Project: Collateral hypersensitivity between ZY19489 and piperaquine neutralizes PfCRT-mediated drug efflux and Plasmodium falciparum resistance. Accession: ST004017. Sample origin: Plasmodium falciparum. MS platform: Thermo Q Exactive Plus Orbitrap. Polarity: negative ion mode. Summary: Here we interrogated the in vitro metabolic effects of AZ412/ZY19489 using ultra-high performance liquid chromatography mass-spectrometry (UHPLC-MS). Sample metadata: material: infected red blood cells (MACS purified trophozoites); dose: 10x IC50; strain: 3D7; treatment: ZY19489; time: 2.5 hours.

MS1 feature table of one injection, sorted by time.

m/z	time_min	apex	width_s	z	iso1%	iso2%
362.285	19.56	9.9e4	5	-	-	-
625.518	19.56	9.8e4	6	-	-	-
526.496	19.56	9.2e4	5	-	-	-
675.604	19.56	9.2e4	3	-	-	-
611.539	19.56	8.9e4	5	-	-	-
507.256	19.56	8.6e4	4	-	-	-
485.434	19.56	8.4e4	5	-	-	-
709.514	19.56	7.7e4	3	-	-	-
682.467	19.56	7.6e4	3	-	-	-
664.456	19.56	7.3e4	4	-	-	-
718.504	19.56	7.3e4	5	-	-	-
607.507	19.56	7.3e4	4	-	-	-
356.318	19.56	6.8e4	3	-	-	-
739.561	19.56	6.4e4	3	-	-	-
449.265	19.57	2.9e5	6	1	27	-
543.226	19.57	2.5e5	5	-	-	-
463.250	19.57	2.0e5	5	-	-	-
430.257	19.57	1.9e5	6	-	-	-
666.472	19.57	1.8e5	5	1	41	-
723.567	19.57	1.8e5	5	1	52	-
634.482	19.57	1.6e5	7	1	43	-
690.509	19.57	1.5e5	5	-	-	-
719.535	19.57	1.0e5	5	-	-	-
565.208	19.57	1.0e5	3	-	-	-
648.461	19.57	8.8e4	7	-	-	-
372.312	19.57	7.2e4	6	-	-	-
769.431	19.57	6.8e4	2	-	-	-
650.548	19.57	6.5e4	6	-	-	-
707.498	19.57	6.3e4	3	-	-	-
646.482	19.57	6.3e4	3	-	-	-
298.240	19.57	6.1e4	20	-	-	-
543.292	19.57	5.5e4	3	-	-	-
357.277	19.58	5.2e5	6	1	21	-
730.503	19.58	4.8e5	5	1	44	-
716.488	19.58	3.9e5	4	1	41	-
338.235	19.58	3.3e5	10	1	18	-
501.278	19.58	2.5e5	6	1	31	-
344.224	19.58	2.0e5	7	-	-	-
652.493	19.58	1.8e5	5	1	35	-
757.512	19.58	1.6e5	3	-	-	-
